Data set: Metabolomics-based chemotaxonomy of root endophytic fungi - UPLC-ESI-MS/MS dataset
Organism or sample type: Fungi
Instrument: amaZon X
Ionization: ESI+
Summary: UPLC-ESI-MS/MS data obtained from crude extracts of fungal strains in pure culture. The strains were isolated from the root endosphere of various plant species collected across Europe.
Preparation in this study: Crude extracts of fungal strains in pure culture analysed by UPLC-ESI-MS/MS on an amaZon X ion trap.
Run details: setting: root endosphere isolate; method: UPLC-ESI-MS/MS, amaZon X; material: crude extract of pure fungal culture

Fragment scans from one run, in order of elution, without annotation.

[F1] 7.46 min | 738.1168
strong (>30%): 429.084 548.553 703.278 720.050 428.897 676.398 314.022 591.216 486.866 428.191 615.303 721.086 436.977 410.099

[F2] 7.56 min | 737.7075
strong (>30%): 429.056 591.204 411.064
medium (5-30%): 592.245 430.163 719.329 411.982 597.026 582.985 313.132 557.126 672.272 720.337 380.924

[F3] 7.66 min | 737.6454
strong (>30%): 591.210 719.180 411.008 504.004 706.116 597.022 429.066 393.084 235.022 603.585 225.024 683.054 408.960 559.522

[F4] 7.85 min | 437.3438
strong (>30%): 302.935 367.991
weak (<5%): 303.954 407.798

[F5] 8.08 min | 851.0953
strong (>30%): 436.962 833.015 619.205 618.211 617.187 437.108
medium (5-30%): 689.263 648.900 616.100 740.022 807.007 786.366 663.808 730.022

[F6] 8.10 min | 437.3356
strong (>30%): 302.922 289.928 376.084
medium (5-30%): 260.833 193.893

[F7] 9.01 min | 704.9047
strong (>30%): 687.373 670.304 688.344 688.172 660.116 685.225
medium (5-30%): 659.161 634.493 643.409 548.193 547.244 547.028 631.179 670.590

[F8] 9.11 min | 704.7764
strong (>30%): 670.386 265.054 581.992 393.052 687.261 496.022 389.928 688.324 685.142 483.991 454.178 621.305 268.834 409.991

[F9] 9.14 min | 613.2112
strong (>30%): 318.056
medium (5-30%): 319.024 318.229
weak (<5%): 549.059 408.959 184.960 528.556 386.115 395.178 301.022 591.303 593.241

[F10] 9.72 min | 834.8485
strong (>30%): 751.329 591.252 815.492 818.586 773.299 243.022 816.592 676.742 359.412 816.756 787.178 549.959 677.419
medium (5-30%): 808.681

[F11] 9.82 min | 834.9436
strong (>30%): 751.289 432.210 815.367 705.365 232.022 800.334 341.772 458.178 571.303 772.871 691.179 562.959 606.092 592.452

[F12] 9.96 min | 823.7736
strong (>30%): 544.078 769.226 657.262 596.146 623.180 624.187
medium (5-30%): 545.263 412.048 677.242 487.964 722.509 545.967 809.991 779.276

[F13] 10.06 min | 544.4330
strong (>30%): 377.119
medium (5-30%): 393.117 378.124 411.194 250.991 197.012 187.039 369.113 394.143 170.981 269.013 224.947 253.099
weak (<5%): 156.890

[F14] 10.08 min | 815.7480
strong (>30%): 798.632 372.209 598.053 798.286 729.273 733.774 506.273 434.773 797.216 769.330 797.391 735.898 775.994 503.147

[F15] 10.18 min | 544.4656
strong (>30%): 377.078 320.116 187.018 155.928
medium (5-30%): 204.959 393.051 188.116 526.285 174.865 374.959 209.897 283.142 215.959 297.959

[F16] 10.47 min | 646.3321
strong (>30%): 377.210 411.142 235.868
medium (5-30%): 587.055 241.053 452.991 573.241 537.240 392.928 378.079 376.931 581.209 602.272 199.241

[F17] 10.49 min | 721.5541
strong (>30%): 703.299 526.120 704.387 686.241 340.974 657.242 603.053 702.545 449.011 440.866 685.647 705.309 520.116 377.145

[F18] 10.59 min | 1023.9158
strong (>30%): 823.398 824.349 969.477 623.217 970.453 769.234 877.471 951.431
medium (5-30%): 624.284 569.047 677.267 770.329 825.364 952.402

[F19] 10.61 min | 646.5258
strong (>30%): 377.143 562.988 360.897 375.116 474.085 627.272 565.991 609.209 235.991 511.960 453.023 334.210
medium (5-30%): 350.865 490.896

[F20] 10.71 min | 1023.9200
strong (>30%): 941.286 969.493 467.051 678.264 625.678 877.477 940.585 578.084 823.236 770.312 824.393 569.171 375.243 750.209

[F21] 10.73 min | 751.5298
strong (>30%): 570.451 552.437 470.148 571.245 588.338 734.437
medium (5-30%): 569.100 571.662 732.582 588.499 525.397 322.835 717.397 412.959

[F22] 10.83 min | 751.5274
strong (>30%): 470.192 571.414 238.928 709.214 552.541 588.730 589.318 588.401 376.012 693.397 570.535 733.897 299.241 572.401

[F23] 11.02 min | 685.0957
strong (>30%): 666.596 667.606
medium (5-30%): 668.645 649.661 648.573
weak (<5%): 282.112 630.583 631.599 648.336

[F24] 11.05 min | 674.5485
strong (>30%): 277.897 656.148 295.879 379.106
medium (5-30%): 380.084 639.176 657.243 409.991 331.884 591.241 377.063 639.619 211.854 295.020

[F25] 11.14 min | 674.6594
strong (>30%): 640.284 658.404 277.920 295.974 379.031
medium (5-30%): 656.293 393.127 418.991 379.248 259.927 557.366 593.031 639.212 378.692

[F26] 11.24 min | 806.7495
strong (>30%): 645.211 383.975 646.204 545.125
medium (5-30%): 384.941 546.110 647.237
weak (<5%): 401.942 266.015 283.965 721.241

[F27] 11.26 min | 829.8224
strong (>30%): 784.364 785.285
medium (5-30%): 262.020 783.953 243.972 541.094 542.134 540.657 786.201
weak (<5%): 747.394 807.539 375.047 793.307 553.929

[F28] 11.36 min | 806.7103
strong (>30%): 645.208 383.894
medium (5-30%): 545.080 646.244 546.111 766.366 787.442 673.366 706.951 469.869 789.340 531.241 634.209 760.196

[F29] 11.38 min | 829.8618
strong (>30%): 784.312 785.377 749.217 575.069 811.425 522.963 817.459 810.268 710.804
medium (5-30%): 599.491 540.759 393.077 667.151 244.067

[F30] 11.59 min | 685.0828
strong (>30%): 666.660 667.613
medium (5-30%): 668.569 648.549
weak (<5%): 282.215 649.659 630.482 668.775

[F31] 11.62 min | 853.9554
strong (>30%): 599.341 597.455 540.237 837.506 767.380 807.241 412.991 781.344 773.555
medium (5-30%): 674.588 572.434 481.164 598.324 851.897

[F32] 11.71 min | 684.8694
strong (>30%): 666.617 667.579
medium (5-30%): 353.107 668.636 648.571
weak (<5%): 354.078 649.616 282.130 630.634

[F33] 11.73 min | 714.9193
strong (>30%): 696.324 640.300 697.333
medium (5-30%): 641.342 698.417 695.510 433.076 696.725 667.366 475.109
weak (<5%): 642.250 313.116 698.087 435.048

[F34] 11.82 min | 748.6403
strong (>30%): 510.056 470.220 730.608 714.393 723.428 729.954 480.072 450.991 493.299 583.772 465.144 601.397 731.610 271.778

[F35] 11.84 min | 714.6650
strong (>30%): 696.273 631.120 640.355 697.313 631.359
medium (5-30%): 595.209 365.973 433.092 699.616 697.550 632.266 688.484 370.084 698.412

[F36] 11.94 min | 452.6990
strong (>30%): 312.224 313.162
medium (5-30%): 171.991
weak (<5%): 173.114

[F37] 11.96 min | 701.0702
strong (>30%): 682.587 683.587
medium (5-30%): 684.593 664.527 683.239
weak (<5%): 422.147 681.655 634.585 665.599 370.937 447.116 264.123 341.991 469.036

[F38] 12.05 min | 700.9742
strong (>30%): 682.637
medium (5-30%): 683.484 683.710 664.540 665.636 684.473
weak (<5%): 442.122 282.047 666.399 681.447 664.697 641.117 569.665 434.039

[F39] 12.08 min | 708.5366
strong (>30%): 690.594 663.471 664.456
medium (5-30%): 607.323 453.022 608.299 690.066 354.744 693.360 394.181 691.036 410.897 675.209 706.501

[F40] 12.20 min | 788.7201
strong (>30%): 724.438 771.573 769.488 343.067 759.815 643.366 507.102 359.936 626.278 435.026 746.533 309.303 378.057 493.097

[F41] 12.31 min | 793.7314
strong (>30%): 621.381 513.139 774.563 710.354 712.352 775.571 619.456 713.262 622.430 318.104 711.973 515.088 518.147
medium (5-30%): 514.271

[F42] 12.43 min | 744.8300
strong (>30%): 603.401 463.074 489.224 604.461 464.078 661.235 622.277
medium (5-30%): 503.127 699.348 727.451 637.334 664.453 444.865 428.812

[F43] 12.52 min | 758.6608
strong (>30%): 669.457 739.394 670.405 671.332 476.090 756.455 700.431 599.357 742.459 619.370 410.303 597.331 672.588 489.099

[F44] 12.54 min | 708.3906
strong (>30%): 663.307 664.415 706.501 693.282
medium (5-30%): 694.274 689.306 663.023 663.531 607.340 637.167 690.581 372.027 689.650 688.582

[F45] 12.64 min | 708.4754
strong (>30%): 694.231 693.320 706.493 690.361 579.293 663.475 689.619
medium (5-30%): 607.227 664.366 311.136 305.897 690.831 507.163 447.023

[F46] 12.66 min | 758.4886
strong (>30%): 756.570 739.545 712.109 671.422 527.241 631.314 477.244 463.169 505.048 724.277 270.947
medium (5-30%): 714.554 647.022 741.141

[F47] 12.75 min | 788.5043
strong (>30%): 771.359 772.430 547.099 769.497 722.635
medium (5-30%): 723.528 556.174 711.248 741.525 770.763 724.318 670.460 548.217 357.008

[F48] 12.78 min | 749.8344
strong (>30%): 709.316
medium (5-30%): 470.135 732.471
weak (<5%): 747.574 469.272 568.719 586.334 341.151 462.977 623.434 622.428 577.258 568.170 686.184

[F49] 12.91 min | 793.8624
strong (>30%): 513.153 621.513 711.276
medium (5-30%): 712.232 710.243 622.333 777.432 514.122 775.440 556.117 511.238 770.868 623.455 753.266

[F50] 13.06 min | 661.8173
strong (>30%): 495.044 551.192 607.202
medium (5-30%): 543.220 380.112 579.296 627.480 578.867 404.979 221.959 271.053 548.997 359.178 489.022

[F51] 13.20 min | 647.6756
strong (>30%): 441.004 385.073 591.328
medium (5-30%): 442.127 290.966 328.999 592.337 347.867 234.986 461.059 566.422 593.376 346.943 394.237

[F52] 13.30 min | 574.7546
strong (>30%): 556.406 538.382 557.416
medium (5-30%): 280.124 539.421 276.127 277.170 394.125 376.148 259.029 540.338 558.400
weak (<5%): 281.070 526.387

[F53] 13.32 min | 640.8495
strong (>30%): 283.183 623.374
medium (5-30%): 623.200 311.136 284.187 596.053 338.053 624.402 374.897 401.991 467.264 460.147 355.085 440.022

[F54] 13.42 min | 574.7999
strong (>30%): 556.416 538.405 557.402
medium (5-30%): 539.371 280.121 259.134 276.088 394.151 376.168 526.444
weak (<5%): 510.355 260.083 281.120 277.140

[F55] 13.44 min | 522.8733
strong (>30%): 298.210 270.143
medium (5-30%): 271.192 299.219 296.255 270.251 272.147
weak (<5%): 284.146

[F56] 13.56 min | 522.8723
strong (>30%): 298.229 240.209
medium (5-30%): 507.332 271.325 270.320 300.271 212.772 268.145
weak (<5%): 439.185

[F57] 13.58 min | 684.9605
strong (>30%): 666.601 667.612
medium (5-30%): 648.448 668.625
weak (<5%): 649.581 282.169 630.602 615.477 384.253

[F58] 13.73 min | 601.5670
strong (>30%): 521.233 522.116 446.178 475.263 224.928 478.139 460.210 520.493
medium (5-30%): 512.490 524.085 433.179 459.303 313.053 473.147

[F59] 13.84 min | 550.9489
strong (>30%): 298.258
medium (5-30%): 299.186 399.022 535.173 473.178 344.332 253.022 284.162 285.178 283.022 311.241 297.178
weak (<5%): 339.053 533.428

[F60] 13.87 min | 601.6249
strong (>30%): 599.688 585.559 535.343 487.113 332.115 415.074 311.366 475.084 582.481 372.022 398.056
medium (5-30%): 584.591 583.773 583.525

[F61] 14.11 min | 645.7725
strong (>30%): 459.162 516.084 589.222 310.919 611.147 422.897 602.366 424.085 598.428 423.039 627.366 570.240 458.147 582.491

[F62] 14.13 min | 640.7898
strong (>30%): 623.370 622.310 340.381
medium (5-30%): 370.986 215.959 341.053 283.008 457.116 439.215 553.241 413.084 484.959 567.210 262.053

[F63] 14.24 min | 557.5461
strong (>30%): 297.210 539.240 414.116
medium (5-30%): 514.303 311.146 286.018 485.230

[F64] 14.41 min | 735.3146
strong (>30%): 653.317 501.218 519.176 502.197 654.356
medium (5-30%): 520.196 385.104 655.249 653.976 731.477 503.252 517.167 717.500 732.443

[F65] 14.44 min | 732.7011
strong (>30%): 653.349 501.188 519.184 385.110 654.313
medium (5-30%): 502.183 520.151 652.798 716.496 652.525 635.256 518.368
weak (<5%): 655.484 515.121

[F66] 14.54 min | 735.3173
strong (>30%): 654.333 716.497 733.497 686.522 608.117 501.296 520.361 468.119 695.834 484.200 651.508 385.885
medium (5-30%): 478.208 297.085

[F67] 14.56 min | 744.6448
strong (>30%): 663.412 664.351
medium (5-30%): 607.308 608.303 665.364 551.242
weak (<5%): 552.195 609.333 610.395

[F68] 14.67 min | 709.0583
strong (>30%): 663.419 664.327
medium (5-30%): 607.414 663.728 608.376 665.329
weak (<5%): 609.378 552.351

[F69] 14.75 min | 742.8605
strong (>30%): 663.375 664.372
medium (5-30%): 607.379 608.275
weak (<5%): 665.377

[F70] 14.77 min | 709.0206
strong (>30%): 663.463 664.330
medium (5-30%): 607.336 608.333 665.339
weak (<5%): 609.350

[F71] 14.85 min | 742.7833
strong (>30%): 663.355 664.361
medium (5-30%): 608.285 607.271

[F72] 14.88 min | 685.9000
strong (>30%): 666.285 616.501 666.699 642.397 619.491 614.429 543.147 684.312 431.240 623.459 557.303 347.048 429.209 629.267

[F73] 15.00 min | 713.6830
strong (>30%): 625.296 646.178 641.334 694.693 513.150 513.309 696.492 695.712 541.084 667.429
medium (5-30%): 647.397 668.397 631.430 524.053

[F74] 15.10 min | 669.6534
strong (>30%): 650.663 501.204 558.318 519.226 650.121 651.288 624.491 653.150
medium (5-30%): 333.053 623.272 324.959 369.055 587.345 526.147

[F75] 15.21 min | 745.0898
strong (>30%): 664.350 663.297
medium (5-30%): 663.489 665.407 743.448 608.304 607.246 667.213 464.084 662.366 418.772
weak (<5%): 728.550 662.868 362.897

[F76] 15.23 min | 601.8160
strong (>30%): 348.968
medium (5-30%): 349.992 459.147 350.929 487.305
weak (<5%): 517.991 308.366 547.147 461.147 460.208 311.148 583.410 318.147 346.991

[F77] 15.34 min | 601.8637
strong (>30%): 348.933
medium (5-30%): 350.061 459.192 277.023 567.397 545.362 314.084 322.021 200.959 584.334 268.959 542.212 255.084 519.303

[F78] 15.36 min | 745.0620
strong (>30%): 663.373 664.382 665.372
medium (5-30%): 608.314 728.501 743.379 607.261 742.551 463.074
weak (<5%): 688.523 665.854 648.366 663.985 667.334

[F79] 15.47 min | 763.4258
strong (>30%): 682.399 530.247 547.235
medium (5-30%): 531.229 529.242 548.295 681.384 548.837 681.097 549.267 484.157 746.400 683.334 562.166

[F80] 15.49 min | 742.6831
strong (>30%): 663.401 664.401
medium (5-30%): 608.300 607.184 607.436
weak (<5%): 646.460 665.467 632.366 304.053 408.334 726.428 313.147 600.400 571.343

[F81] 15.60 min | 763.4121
strong (>30%): 621.391 622.463 682.307 719.453 413.899 621.543 720.647 600.389 549.147 499.897 746.366 646.117 761.512 745.275

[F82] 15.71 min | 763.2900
strong (>30%): 681.380 682.350
medium (5-30%): 683.332
weak (<5%): 561.262 663.414 680.508

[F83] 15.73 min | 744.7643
strong (>30%): 664.312 665.316
medium (5-30%): 664.466 517.178 608.336 455.334 666.305 610.228 352.960 514.960 607.144 534.397 645.241 665.477

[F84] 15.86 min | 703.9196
strong (>30%): 570.145 569.294 622.350 672.484 636.484 446.335 674.699 547.334 365.209 262.897 684.791 226.021
medium (5-30%): 419.102 298.836

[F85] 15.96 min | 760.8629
strong (>30%): 681.366 682.305
medium (5-30%): 681.036 683.441 683.113 561.180 743.526 396.878 561.905
weak (<5%): 682.549 744.425 663.282 560.878 531.273

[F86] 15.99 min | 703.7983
strong (>30%): 408.084 675.679 684.485 418.884 672.781 502.722 685.617 563.315 672.445 677.429 436.959 454.232 438.929 407.240

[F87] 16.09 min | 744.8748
strong (>30%): 664.427 665.378
medium (5-30%): 463.265 607.345 664.573 630.428 463.066 661.280 515.153 663.351 605.303 395.212 608.329 569.273

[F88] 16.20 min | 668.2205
strong (>30%): 587.306
medium (5-30%): 586.334 588.327 589.273
weak (<5%): 557.211

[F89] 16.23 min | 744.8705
strong (>30%): 664.334
medium (5-30%): 663.365 463.170 699.308 665.266 661.242 727.552 673.476 608.232 513.147 489.178 665.451 281.084 603.398

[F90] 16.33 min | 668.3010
strong (>30%): 587.331 586.283 652.647 496.147 462.991 511.209 585.084
medium (5-30%): 621.154 588.334 584.335 530.178 589.428 631.334 621.471

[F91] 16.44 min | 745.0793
strong (>30%): 664.344
medium (5-30%): 665.338 684.616 607.295 669.243 663.213 727.491 664.812 661.287 659.241 463.088 627.585 608.086 464.211
